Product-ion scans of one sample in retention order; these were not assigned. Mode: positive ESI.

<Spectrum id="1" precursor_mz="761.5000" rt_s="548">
<mz_values>87.065 117.090 154.098 173.155 193.084 204.995 530.472 727.507 728.007 728.438 728.508 729.012 729.524 730.015</mz_values>
<intensity_values>0.04 0.04 0.04 0.03 0.03 0.03 0.03 1.00 0.94 0.04 0.66 0.15 0.03 0.06</intensity_values>
</Spectrum>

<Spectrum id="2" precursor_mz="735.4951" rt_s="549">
<mz_values>113.058 117.093 138.062 157.094 173.151 233.178 368.948 397.309 447.292 698.475 731.523 732.584 733.539 735.490</mz_values>
<intensity_values>0.12 0.15 0.12 0.12 0.29 0.23 0.12 0.14 0.18 0.15 0.16 0.14 0.12 1.00</intensity_values>
</Spectrum>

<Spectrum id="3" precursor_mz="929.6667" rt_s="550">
<mz_values>117.091 157.121 175.131 233.173 291.217 302.206 313.197 505.332 563.374 621.418 679.460 727.508 737.497 795.537</mz_values>
<intensity_values>1.00 0.42 0.92 0.70 0.46 0.44 0.40 0.33 0.62 0.64 0.52 0.35 0.37 0.60</intensity_values>
</Spectrum>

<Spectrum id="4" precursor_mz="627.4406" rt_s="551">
<mz_values>115.077 117.092 175.135 233.172 273.181 389.245 409.264 467.305 496.335 503.314 505.329 563.376 619.403 621.422</mz_values>
<intensity_values>0.41 0.46 0.60 0.43 0.46 0.78 0.65 0.42 0.52 0.43 1.00 0.77 0.54 0.54</intensity_values>
</Spectrum>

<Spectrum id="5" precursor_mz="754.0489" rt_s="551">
<mz_values>115.111 117.093 173.155 175.131 231.196 232.198 233.173 311.217 371.240 429.275 601.421 677.491 727.508 728.012</mz_values>
<intensity_values>0.29 0.49 0.90 0.31 0.46 0.16 0.39 0.20 0.30 0.18 0.17 0.22 1.00 0.41</intensity_values>
</Spectrum>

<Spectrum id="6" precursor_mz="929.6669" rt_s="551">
<mz_values>117.090 175.134 233.173 367.266 371.237 447.292 505.332 563.381 621.417 679.467 737.499 795.545 853.589 929.659</mz_values>
<intensity_values>0.75 0.77 0.83 0.35 0.33 0.55 0.53 0.49 1.00 0.51 0.59 0.49 0.65 0.41</intensity_values>
</Spectrum>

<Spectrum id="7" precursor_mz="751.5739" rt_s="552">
<mz_values>115.112 117.091 173.154 174.158 175.133 231.196 232.198 233.174 249.206 369.259 371.232 429.282 488.329 601.430</mz_values>
<intensity_values>0.39 0.26 1.00 0.11 0.19 0.35 0.12 0.37 0.11 0.14 0.13 0.13 0.09 0.15</intensity_values>
</Spectrum>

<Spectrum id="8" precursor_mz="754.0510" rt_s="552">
<mz_values>115.111 117.091 157.124 173.153 174.157 175.133 231.194 233.174 289.236 369.260 371.241 387.270 427.300 429.279</mz_values>
<intensity_values>0.40 0.31 0.11 1.00 0.17 0.20 0.36 0.26 0.18 0.13 0.12 0.12 0.12 0.22</intensity_values>
</Spectrum>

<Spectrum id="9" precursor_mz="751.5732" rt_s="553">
<mz_values>115.111 117.091 173.154 174.156 175.133 231.195 233.175 289.237 347.279 371.242 427.303 429.282 445.314 485.342</mz_values>
<intensity_values>0.39 0.41 1.00 0.13 0.21 0.38 0.30 0.15 0.10 0.09 0.13 0.12 0.08 0.10</intensity_values>
</Spectrum>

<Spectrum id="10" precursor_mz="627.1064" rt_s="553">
<mz_values>117.091 175.134 291.215 313.194 342.224 389.250 429.284 438.288 447.295 467.309 505.331 563.377 564.373 621.416</mz_values>
<intensity_values>0.56 0.35 0.37 0.52 0.29 0.72 0.31 0.29 0.65 0.27 1.00 0.89 0.29 0.66</intensity_values>
</Spectrum>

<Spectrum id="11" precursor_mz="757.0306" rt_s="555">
<mz_values>115.112 117.091 173.153 174.156 185.134 214.155 231.196 289.236 369.261 371.240 387.272 429.283 445.313 757.031</mz_values>
<intensity_values>0.04 0.02 0.09 0.01 0.02 0.02 0.03 0.01 0.01 0.02 0.01 0.02 0.02 1.00</intensity_values>
</Spectrum>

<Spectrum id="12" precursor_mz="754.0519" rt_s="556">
<mz_values>115.112 117.091 173.154 174.157 175.133 185.134 214.155 231.195 233.174 289.236 311.219 371.240 429.283 487.324</mz_values>
<intensity_values>0.43 0.32 1.00 0.13 0.13 0.18 0.14 0.35 0.15 0.10 0.09 0.14 0.13 0.09</intensity_values>
</Spectrum>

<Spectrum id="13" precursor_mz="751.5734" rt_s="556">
<mz_values>115.112 117.091 173.153 174.156 175.132 185.134 214.155 231.195 233.175 289.236 311.219 369.261 371.240 429.282</mz_values>
<intensity_values>0.35 0.28 1.00 0.08 0.18 0.08 0.10 0.33 0.22 0.09 0.07 0.08 0.08 0.13</intensity_values>
</Spectrum>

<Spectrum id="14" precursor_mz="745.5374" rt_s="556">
<mz_values>115.112 117.091 173.153 174.156 175.134 231.195 233.174 311.219 313.195 369.258 371.241 429.284 487.324 561.396</mz_values>
<intensity_values>0.48 0.35 1.00 0.22 0.16 0.28 0.29 0.12 0.10 0.10 0.14 0.25 0.11 0.11</intensity_values>
</Spectrum>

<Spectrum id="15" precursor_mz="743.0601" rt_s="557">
<mz_values>115.112 117.091 173.153 174.156 175.133 231.195 233.174 311.219 369.258 371.239 427.302 429.283 487.326 503.356</mz_values>
<intensity_values>0.36 0.26 1.00 0.11 0.26 0.29 0.20 0.08 0.11 0.10 0.10 0.15 0.07 0.07</intensity_values>
</Spectrum>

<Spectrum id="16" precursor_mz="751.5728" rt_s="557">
<mz_values>115.112 117.091 173.153 174.156 175.132 185.133 214.155 231.195 233.174 289.237 369.260 371.239 429.281 487.322</mz_values>
<intensity_values>0.38 0.32 1.00 0.09 0.15 0.10 0.10 0.34 0.24 0.09 0.08 0.11 0.11 0.08</intensity_values>
</Spectrum>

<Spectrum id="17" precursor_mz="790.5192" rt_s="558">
<mz_values>95.053 100.111 124.089 194.992 234.021 756.528 756.888 757.029 757.290 757.528 758.031 758.531 770.674 772.672</mz_values>
<intensity_values>0.03 0.07 0.05 0.03 0.04 0.97 0.03 1.00 0.04 0.40 0.10 0.04 0.05 0.04</intensity_values>
</Spectrum>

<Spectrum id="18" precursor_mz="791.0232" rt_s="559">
<mz_values>83.087 101.070 115.078 181.082 181.157 192.064 756.527 757.027 757.533 757.805 758.036 758.535 759.040 787.036</mz_values>
<intensity_values>0.04 0.06 0.04 0.05 0.04 0.04 1.00 0.98 0.39 0.04 0.17 0.12 0.06 0.04</intensity_values>
</Spectrum>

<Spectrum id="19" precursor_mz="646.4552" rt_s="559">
<mz_values>117.090 233.177 273.183 313.201 371.242 389.248 409.264 429.283 447.289 496.333 505.334 506.339 563.378 621.415</mz_values>
<intensity_values>0.53 1.00 0.67 0.49 0.45 0.85 0.60 0.88 0.79 0.52 0.85 0.45 0.67 0.66</intensity_values>
</Spectrum>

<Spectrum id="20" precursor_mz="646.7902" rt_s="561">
<mz_values>117.090 175.131 233.173 313.198 331.207 371.243 389.255 390.255 438.288 447.297 505.334 561.361 563.378 621.412</mz_values>
<intensity_values>0.54 0.54 0.53 0.40 0.52 0.44 0.56 0.43 0.79 0.68 0.54 0.53 1.00 0.55</intensity_values>
</Spectrum>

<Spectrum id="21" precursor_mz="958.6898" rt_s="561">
<mz_values>99.082 117.091 157.122 175.134 233.176 389.248 505.333 563.376 564.376 621.419 679.471 680.467 737.511 795.547</mz_values>
<intensity_values>0.34 1.00 0.34 0.65 0.88 0.62 0.78 0.65 0.53 0.52 0.60 0.35 0.47 0.58</intensity_values>
</Spectrum>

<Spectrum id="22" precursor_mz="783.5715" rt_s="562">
<mz_values>115.075 115.111 117.089 173.153 174.158 214.153 231.196 233.176 289.237 369.267 371.239 387.268 429.284 756.531</mz_values>
<intensity_values>0.16 0.50 0.25 1.00 0.15 0.15 0.33 0.16 0.22 0.17 0.21 0.14 0.16 0.23</intensity_values>
</Spectrum>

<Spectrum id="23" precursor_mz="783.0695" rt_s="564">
<mz_values>115.111 117.090 173.153 174.156 175.133 214.156 231.195 233.174 289.237 369.260 371.239 429.280 485.343 543.389</mz_values>
<intensity_values>0.34 0.31 1.00 0.13 0.13 0.13 0.38 0.22 0.14 0.12 0.10 0.12 0.11 0.09</intensity_values>
</Spectrum>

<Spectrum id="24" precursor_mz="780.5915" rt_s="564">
<mz_values>115.111 117.091 159.138 173.153 174.156 175.132 231.195 232.197 233.174 289.235 371.240 387.271 429.282 487.324</mz_values>
<intensity_values>0.34 0.42 0.09 1.00 0.14 0.27 0.50 0.10 0.26 0.08 0.17 0.08 0.12 0.08</intensity_values>
</Spectrum>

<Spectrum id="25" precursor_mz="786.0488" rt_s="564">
<mz_values>115.112 117.092 173.153 185.133 214.155 231.195 243.174 289.237 369.260 371.240 372.240 429.283 487.323 786.049</mz_values>
<intensity_values>0.05 0.03 0.13 0.03 0.03 0.05 0.02 0.02 0.03 0.03 0.02 0.03 0.02 1.00</intensity_values>
</Spectrum>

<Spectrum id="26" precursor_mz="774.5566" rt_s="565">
<mz_values>115.071 115.111 117.091 173.152 174.154 231.193 233.173 255.156 311.219 371.240 429.280 485.341 601.426 659.464</mz_values>
<intensity_values>0.12 0.42 0.49 1.00 0.18 0.37 0.19 0.13 0.21 0.13 0.19 0.13 0.14 0.12</intensity_values>
</Spectrum>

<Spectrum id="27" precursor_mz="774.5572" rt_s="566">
<mz_values>115.111 117.090 173.154 174.156 175.132 231.195 233.173 289.239 369.262 371.239 429.284 445.315 487.323 601.431</mz_values>
<intensity_values>0.46 0.33 1.00 0.14 0.17 0.38 0.19 0.11 0.16 0.12 0.13 0.13 0.19 0.12</intensity_values>
</Spectrum>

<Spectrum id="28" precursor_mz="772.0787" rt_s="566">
<mz_values>115.111 117.090 173.153 174.156 175.133 231.195 233.174 311.221 369.257 371.234 429.278 485.339 487.325 503.348</mz_values>
<intensity_values>0.30 0.28 1.00 0.12 0.16 0.30 0.43 0.17 0.13 0.12 0.14 0.09 0.13 0.11</intensity_values>
</Spectrum>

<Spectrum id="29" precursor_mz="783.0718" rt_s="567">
<mz_values>115.112 117.091 173.153 174.157 175.133 185.134 214.154 231.195 233.174 289.236 369.260 371.240 429.282 487.322</mz_values>
<intensity_values>0.39 0.27 1.00 0.11 0.12 0.12 0.17 0.36 0.14 0.10 0.11 0.13 0.11 0.07</intensity_values>
</Spectrum>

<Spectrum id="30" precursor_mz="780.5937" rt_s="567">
<mz_values>115.111 117.091 173.153 174.155 175.133 185.134 214.154 231.195 233.174 289.237 369.260 371.240 429.281 487.324</mz_values>
<intensity_values>0.36 0.29 1.00 0.11 0.16 0.09 0.10 0.42 0.22 0.12 0.08 0.10 0.13 0.07</intensity_values>
</Spectrum>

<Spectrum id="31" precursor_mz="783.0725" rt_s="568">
<mz_values>115.112 117.091 173.154 174.157 175.132 185.134 214.154 231.195 233.175 289.236 369.262 371.240 429.281 487.325</mz_values>
<intensity_values>0.43 0.31 1.00 0.11 0.14 0.18 0.22 0.34 0.19 0.10 0.09 0.12 0.15 0.09</intensity_values>
</Spectrum>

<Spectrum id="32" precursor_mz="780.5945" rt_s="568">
<mz_values>115.111 117.091 173.154 174.156 175.133 185.135 214.155 231.195 233.175 289.237 311.218 347.279 371.240 429.282</mz_values>
<intensity_values>0.34 0.25 1.00 0.12 0.15 0.09 0.09 0.37 0.21 0.10 0.07 0.07 0.09 0.12</intensity_values>
</Spectrum>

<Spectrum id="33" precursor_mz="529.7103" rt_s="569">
<mz_values>116.115 141.093 147.010 173.154 231.191 255.132 311.201 325.163 369.262 371.238 429.279 497.336 505.333 527.421</mz_values>
<intensity_values>0.40 0.43 0.42 0.74 0.70 0.43 0.52 0.42 1.00 0.46 0.48 0.42 0.49 0.69</intensity_values>
</Spectrum>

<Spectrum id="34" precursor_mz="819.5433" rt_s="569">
<mz_values>293.202 313.164 323.263 390.259 407.247 419.213 713.450 785.546 786.048 786.554 786.926 787.047 787.201 787.548</mz_values>
<intensity_values>0.04 0.04 0.04 0.04 0.04 0.04 0.04 1.00 0.80 0.62 0.05 0.13 0.04 0.08</intensity_values>
</Spectrum>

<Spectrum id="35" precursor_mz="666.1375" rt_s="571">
<mz_values>117.091 233.173 255.156 311.294 312.294 331.209 380.244 389.252 409.264 447.290 505.331 563.371 621.412 622.424</mz_values>
<intensity_values>0.29 0.21 0.14 1.00 0.22 0.13 0.13 0.19 0.13 0.20 0.13 0.20 0.17 0.13</intensity_values>
</Spectrum>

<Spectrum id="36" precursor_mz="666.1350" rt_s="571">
<mz_values>117.091 175.132 311.293 312.296 313.199 331.210 389.252 409.769 447.292 467.316 495.276 505.336 525.347 563.373</mz_values>
<intensity_values>0.22 0.24 1.00 0.38 0.14 0.20 0.24 0.17 0.27 0.18 0.13 0.20 0.13 0.28</intensity_values>
</Spectrum>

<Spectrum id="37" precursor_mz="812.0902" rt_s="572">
<mz_values>115.111 117.093 118.092 173.154 174.155 231.196 233.176 369.263 427.299 429.284 545.355 785.545 786.051 786.545</mz_values>
<intensity_values>0.22 0.33 0.21 1.00 0.17 0.28 0.28 0.18 0.17 0.24 0.16 0.55 0.32 0.17</intensity_values>
</Spectrum>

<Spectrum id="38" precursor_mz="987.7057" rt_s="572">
<mz_values>117.090 157.120 175.133 233.172 291.215 331.214 389.255 447.294 563.379 621.423 679.456 737.504 795.542 984.857</mz_values>
<intensity_values>1.00 0.49 0.75 0.56 0.46 0.36 0.48 0.36 0.44 0.39 0.57 0.62 0.37 0.38</intensity_values>
</Spectrum>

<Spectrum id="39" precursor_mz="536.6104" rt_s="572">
<mz_values>125.020 137.052 148.021 150.059 165.088 197.087 207.088 234.118 235.138 277.107 282.275 283.278 327.174 536.611</mz_values>
<intensity_values>0.04 0.05 0.05 0.04 0.04 0.06 0.04 0.05 0.06 0.04 0.33 0.10 0.05 1.00</intensity_values>
</Spectrum>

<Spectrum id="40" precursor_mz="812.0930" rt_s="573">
<mz_values>115.112 117.090 159.138 173.153 174.159 175.133 231.194 233.176 291.214 369.261 371.239 485.345 785.555 809.671</mz_values>
<intensity_values>0.22 0.29 0.09 1.00 0.13 0.13 0.29 0.16 0.09 0.10 0.10 0.10 0.10 0.09</intensity_values>
</Spectrum>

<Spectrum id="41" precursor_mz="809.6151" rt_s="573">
<mz_values>115.076 115.112 117.091 173.154 174.157 175.132 231.193 233.174 291.221 311.220 369.264 371.242 429.281 445.311</mz_values>
<intensity_values>0.11 0.60 0.31 1.00 0.15 0.25 0.39 0.43 0.15 0.12 0.11 0.13 0.12 0.13</intensity_values>
</Spectrum>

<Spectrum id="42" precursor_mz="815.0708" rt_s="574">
<mz_values>101.098 115.112 117.093 173.154 174.156 185.137 231.193 387.274 429.280 487.320 545.371 601.432 785.551 815.073</mz_values>
<intensity_values>0.03 0.07 0.06 0.17 0.03 0.03 0.10 0.03 0.05 0.03 0.03 0.03 0.03 1.00</intensity_values>
</Spectrum>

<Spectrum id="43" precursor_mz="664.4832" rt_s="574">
<mz_values>117.091 175.134 233.175 311.294 312.296 331.204 389.251 390.252 409.264 429.280 447.295 505.331 563.380 621.417</mz_values>
<intensity_values>0.22 0.35 0.29 1.00 0.21 0.24 0.41 0.25 0.31 0.20 0.34 0.22 0.40 0.27</intensity_values>
</Spectrum>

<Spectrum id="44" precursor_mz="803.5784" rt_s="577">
<mz_values>115.113 117.091 173.154 174.158 175.134 231.197 233.175 311.216 313.198 371.238 429.283 430.279 487.330 544.390</mz_values>
<intensity_values>0.47 0.41 1.00 0.19 0.14 0.31 0.19 0.10 0.12 0.12 0.24 0.11 0.11 0.10</intensity_values>
</Spectrum>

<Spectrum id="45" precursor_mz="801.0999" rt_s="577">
<mz_values>115.111 117.089 173.153 175.131 231.196 233.174 311.218 369.261 371.241 387.277 407.301 429.278 487.326 503.348</mz_values>
<intensity_values>0.21 0.32 1.00 0.23 0.39 0.24 0.15 0.13 0.09 0.10 0.11 0.12 0.14 0.12</intensity_values>
</Spectrum>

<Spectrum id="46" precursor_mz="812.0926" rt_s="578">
<mz_values>115.112 117.091 173.153 174.157 175.132 185.134 214.154 231.195 233.174 289.238 311.220 369.261 371.241 429.282</mz_values>
<intensity_values>0.45 0.26 1.00 0.13 0.12 0.13 0.21 0.34 0.18 0.12 0.09 0.09 0.10 0.13</intensity_values>
</Spectrum>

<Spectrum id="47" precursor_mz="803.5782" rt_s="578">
<mz_values>115.073 115.112 117.091 157.124 173.154 174.158 175.131 231.194 233.175 311.218 371.240 429.281 485.343 487.321</mz_values>
<intensity_values>0.11 0.31 0.19 0.11 1.00 0.29 0.25 0.29 0.23 0.14 0.15 0.14 0.17 0.17</intensity_values>
</Spectrum>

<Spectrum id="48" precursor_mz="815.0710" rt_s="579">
<mz_values>115.112 117.091 173.153 174.156 185.134 214.155 231.195 243.176 289.236 311.220 369.260 371.241 429.281 815.071</mz_values>
<intensity_values>0.05 0.02 0.09 0.02 0.02 0.02 0.04 0.01 0.01 0.01 0.01 0.02 0.02 1.00</intensity_values>
</Spectrum>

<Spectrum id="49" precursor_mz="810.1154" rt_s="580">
<mz_values>115.112 117.091 173.153 174.157 175.133 185.134 214.155 231.195 233.174 243.174 289.236 311.218 371.240 429.282</mz_values>
<intensity_values>0.39 0.23 1.00 0.11 0.15 0.13 0.13 0.35 0.25 0.08 0.10 0.07 0.09 0.14</intensity_values>
</Spectrum>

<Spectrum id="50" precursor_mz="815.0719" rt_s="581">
<mz_values>115.112 117.091 173.153 174.157 185.134 214.154 231.195 243.175 289.237 311.219 369.261 371.239 429.282 815.072</mz_values>
<intensity_values>0.04 0.01 0.09 0.02 0.02 0.02 0.04 0.01 0.01 0.01 0.01 0.02 0.02 1.00</intensity_values>
</Spectrum>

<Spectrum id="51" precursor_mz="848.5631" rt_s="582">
<mz_values>115.112 124.042 179.093 299.062 485.259 814.569 815.071 815.573 816.073 816.576 817.076 844.591 845.098 845.608</mz_values>
<intensity_values>0.07 0.07 0.08 0.09 0.08 0.72 1.00 0.64 0.35 0.18 0.09 0.11 0.11 0.07</intensity_values>
</Spectrum>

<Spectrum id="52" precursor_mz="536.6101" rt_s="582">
<mz_values>123.039 124.087 165.088 181.084 196.081 196.970 253.258 282.278 301.009 371.005 469.241 520.348 534.270 536.609</mz_values>
<intensity_values>0.08 0.05 0.05 0.09 0.05 0.05 0.05 0.10 0.05 0.05 0.05 0.05 0.05 1.00</intensity_values>
</Spectrum>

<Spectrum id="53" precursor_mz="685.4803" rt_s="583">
<mz_values>87.043 117.089 157.120 175.132 233.172 389.250 438.287 447.293 467.308 496.329 505.332 563.373 621.410 679.456</mz_values>
<intensity_values>0.42 0.56 0.52 0.59 0.55 1.00 0.83 0.63 0.45 0.47 0.83 0.89 0.57 0.49</intensity_values>
</Spectrum>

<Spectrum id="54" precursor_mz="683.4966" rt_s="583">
<mz_values>117.091 157.119 175.134 233.173 371.241 380.242 389.253 409.269 409.774 447.298 505.334 563.374 621.415 679.455</mz_values>
<intensity_values>0.96 0.42 0.87 0.62 0.61 0.49 0.59 0.46 0.58 0.67 0.52 0.58 1.00 0.94</intensity_values>
</Spectrum>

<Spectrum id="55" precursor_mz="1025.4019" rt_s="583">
<mz_values>119.052 121.029 133.086 147.048 163.078 165.058 167.056 177.119 207.106 208.104 225.043 239.100 251.132 299.054</mz_values>
<intensity_values>0.79 0.19 1.00 0.53 0.35 0.16 0.17 0.22 0.52 0.18 0.22 0.24 0.21 0.16</intensity_values>
</Spectrum>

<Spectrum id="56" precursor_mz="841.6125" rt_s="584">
<mz_values>115.112 116.114 117.090 173.153 175.134 185.133 214.153 231.194 233.173 371.242 485.342 487.322 543.385 815.066</mz_values>
<intensity_values>0.41 0.15 0.30 1.00 0.26 0.15 0.28 0.43 0.20 0.19 0.16 0.16 0.21 0.20</intensity_values>
</Spectrum>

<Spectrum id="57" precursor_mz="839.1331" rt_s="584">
<mz_values>115.111 117.090 173.153 174.156 175.132 231.195 233.173 249.207 289.238 308.246 349.258 369.261 371.236 427.306</mz_values>
<intensity_values>0.47 0.36 1.00 0.09 0.30 0.24 0.20 0.15 0.13 0.09 0.09 0.12 0.23 0.13</intensity_values>
</Spectrum>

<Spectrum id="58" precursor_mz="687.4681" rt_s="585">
<mz_values>117.090 175.130 313.193 389.248 390.249 409.263 447.295 505.337 563.378 621.410 679.465 680.466 685.432 687.467</mz_values>
<intensity_values>0.26 0.21 0.28 0.23 0.24 0.32 0.36 0.27 0.24 0.25 0.31 0.26 0.38 1.00</intensity_values>
</Spectrum>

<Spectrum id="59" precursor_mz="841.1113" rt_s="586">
<mz_values>115.111 117.091 173.153 174.157 175.133 185.134 231.194 233.174 243.176 289.237 369.262 371.240 429.281 487.325</mz_values>
<intensity_values>0.35 0.29 1.00 0.15 0.18 0.10 0.60 0.21 0.09 0.13 0.10 0.11 0.20 0.09</intensity_values>
</Spectrum>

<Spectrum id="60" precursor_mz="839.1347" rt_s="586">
<mz_values>115.111 117.091 173.153 174.155 175.133 231.195 233.173 289.236 291.214 347.277 369.260 371.240 429.282 503.356</mz_values>
<intensity_values>0.25 0.21 1.00 0.07 0.11 0.32 0.23 0.11 0.07 0.09 0.10 0.15 0.11 0.10</intensity_values>
</Spectrum>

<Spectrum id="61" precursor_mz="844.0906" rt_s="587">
<mz_values>115.112 173.153 174.157 185.131 214.154 231.194 243.174 369.260 371.240 387.272 429.283 485.341 487.321 844.091</mz_values>
<intensity_values>0.06 0.16 0.04 0.03 0.06 0.08 0.03 0.03 0.05 0.03 0.04 0.03 0.03 1.00</intensity_values>
</Spectrum>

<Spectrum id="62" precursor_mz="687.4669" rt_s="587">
<mz_values>175.133 389.250 438.289 447.292 467.310 496.333 505.329 525.350 563.379 621.414 622.422 679.460 685.433 687.466</mz_values>
<intensity_values>0.22 0.58 0.33 0.36 0.27 0.22 0.26 0.28 0.25 0.26 0.21 0.42 0.38 1.00</intensity_values>
</Spectrum>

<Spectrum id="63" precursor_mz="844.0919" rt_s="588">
<mz_values>115.112 117.090 173.153 185.134 214.154 231.195 233.174 289.236 311.221 369.260 371.240 429.281 841.608 844.092</mz_values>
<intensity_values>0.05 0.02 0.12 0.04 0.05 0.07 0.02 0.03 0.02 0.03 0.03 0.02 0.02 1.00</intensity_values>
</Spectrum>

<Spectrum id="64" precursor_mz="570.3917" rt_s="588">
<mz_values>115.079 115.112 313.189 369.256 389.244 429.283 485.358 487.317 555.051 563.368 564.796 566.640 567.643 570.390</mz_values>
<intensity_values>0.13 0.12 0.14 0.09 0.10 0.10 0.09 0.12 0.09 0.09 0.10 0.10 0.16 1.00</intensity_values>
</Spectrum>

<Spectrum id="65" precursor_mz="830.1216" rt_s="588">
<mz_values>99.080 115.110 117.091 173.154 175.132 176.141 231.193 233.174 311.218 313.195 369.264 371.241 485.336 561.392</mz_values>
<intensity_values>0.14 0.51 0.37 1.00 0.12 0.13 0.33 0.32 0.16 0.16 0.18 0.14 0.18 0.14</intensity_values>
</Spectrum>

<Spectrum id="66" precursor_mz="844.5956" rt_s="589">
<mz_values>115.112 117.091 173.153 174.157 185.134 214.155 231.195 311.218 347.279 369.261 371.240 427.305 429.283 844.596</mz_values>
<intensity_values>0.05 0.04 0.19 0.03 0.05 0.06 0.09 0.03 0.03 0.04 0.04 0.03 0.05 1.00</intensity_values>
</Spectrum>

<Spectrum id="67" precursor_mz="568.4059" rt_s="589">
<mz_values>117.091 173.154 233.171 298.348 299.351 310.310 311.219 369.260 485.347 503.358 563.378 565.646 566.648</mz_values>
<intensity_values>0.16 0.27 0.08 0.12 0.24 0.09 0.12 0.12 0.13 0.11 0.20 1.00 0.38</intensity_values>
</Spectrum>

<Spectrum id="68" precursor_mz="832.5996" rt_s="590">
<mz_values>115.111 117.091 173.153 175.133 231.196 233.178 234.175 369.265 371.245 387.272 429.282 485.344 487.320 543.387</mz_values>
<intensity_values>0.48 0.30 1.00 0.25 0.29 0.15 0.16 0.29 0.32 0.15 0.15 0.10 0.18 0.13</intensity_values>
</Spectrum>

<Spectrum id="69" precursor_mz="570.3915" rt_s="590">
<mz_values>115.110 173.152 255.124 311.225 313.190 369.259 371.236 427.303 429.285 487.317 544.371 561.399 563.371 570.391</mz_values>
<intensity_values>0.04 0.08 0.04 0.05 0.04 0.07 0.14 0.04 0.08 0.04 0.04 0.05 0.07 1.00</intensity_values>
</Spectrum>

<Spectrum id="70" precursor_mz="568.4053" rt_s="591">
<mz_values>115.111 117.091 124.042 173.154 295.117 299.349 310.311 311.220 369.262 371.239 505.331 563.379 565.647 566.646</mz_values>
<intensity_values>0.12 0.17 0.10 0.44 0.10 0.22 0.11 0.10 0.11 0.19 0.15 0.11 1.00 0.49</intensity_values>
</Spectrum>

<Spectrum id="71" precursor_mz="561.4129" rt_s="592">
<mz_values>100.088 173.156 181.083 184.948 209.125 298.345 299.347 310.312 369.261 389.252 466.322 505.340 559.381 559.515</mz_values>
<intensity_values>0.14 0.11 0.13 0.12 0.11 1.00 0.14 0.11 0.17 0.11 0.11 0.16 0.15 0.53</intensity_values>
</Spectrum>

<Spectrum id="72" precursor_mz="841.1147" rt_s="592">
<mz_values>115.112 117.091 173.154 174.157 175.133 185.134 214.155 231.195 233.175 243.176 289.238 371.242 429.284 487.324</mz_values>
<intensity_values>0.36 0.25 1.00 0.12 0.13 0.19 0.20 0.39 0.17 0.12 0.11 0.12 0.14 0.09</intensity_values>
</Spectrum>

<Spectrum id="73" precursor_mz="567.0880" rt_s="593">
<mz_values>115.112 117.090 173.152 231.195 298.348 299.351 311.220 369.264 371.242 379.255 429.282 437.295 563.372 564.643</mz_values>
<intensity_values>0.06 0.05 0.08 0.04 0.22 0.14 0.05 0.08 0.06 0.04 0.10 0.04 0.04 1.00</intensity_values>
</Spectrum>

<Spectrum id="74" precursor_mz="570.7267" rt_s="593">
<mz_values>115.113 173.153 255.161 267.118 369.258 371.243 408.279 487.322 506.353 543.386 563.377 570.725</mz_values>
<intensity_values>0.13 0.23 0.12 0.08 0.10 0.11 0.09 0.07 0.09 0.07 0.13 1.00</intensity_values>
</Spectrum>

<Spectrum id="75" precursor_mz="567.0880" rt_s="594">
<mz_values>173.151 282.279 298.348 299.348 311.218 369.258 371.243 427.299 447.290 485.345 487.335 505.332 563.377 564.644</mz_values>
<intensity_values>0.12 0.06 0.35 0.08 0.06 0.06 0.07 0.05 0.05 0.05 0.06 0.06 0.07 1.00</intensity_values>
</Spectrum>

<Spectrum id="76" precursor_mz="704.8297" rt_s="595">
<mz_values>117.090 175.133 380.246 389.252 409.273 438.287 447.291 496.327 525.346 525.850 554.375 563.377 621.415 679.453</mz_values>
<intensity_values>1.00 0.88 0.43 0.47 0.68 0.53 0.49 0.74 0.42 0.42 0.42 0.72 0.48 0.46</intensity_values>
</Spectrum>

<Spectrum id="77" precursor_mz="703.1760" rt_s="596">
<mz_values>87.044 117.089 233.173 380.748 389.254 429.280 438.289 438.775 447.293 487.321 496.328 505.331 621.417 679.460</mz_values>
<intensity_values>1.00 0.87 0.59 0.59 0.78 0.67 0.60 0.69 0.62 0.90 0.68 0.88 0.94 0.79</intensity_values>
</Spectrum>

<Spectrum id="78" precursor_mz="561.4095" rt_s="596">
<mz_values>90.977 99.080 117.094 132.965 135.049 158.962 296.329 298.344 355.134 407.289 541.005 559.375 559.514 561.413</mz_values>
<intensity_values>0.28 0.19 0.24 0.19 0.22 0.37 0.24 1.00 0.19 0.23 0.21 0.28 0.23 0.31</intensity_values>
</Spectrum>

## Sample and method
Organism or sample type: Homo sapiens
Mass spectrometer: maXis
Preparation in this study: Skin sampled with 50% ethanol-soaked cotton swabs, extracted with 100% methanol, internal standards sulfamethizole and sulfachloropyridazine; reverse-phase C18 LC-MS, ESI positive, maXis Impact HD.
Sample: material: axilla skin swab; clinical group: transplant recipients, chronic illness; treatment: immunosuppressant therapy after organ transplant; side: Right; time: clinic visit; extract: methanol 100%; method: reverse phase C18, ESI positive, maXis Impact HD
Title: ImmunosuppressantStudy Skin mzXML PUBLIC
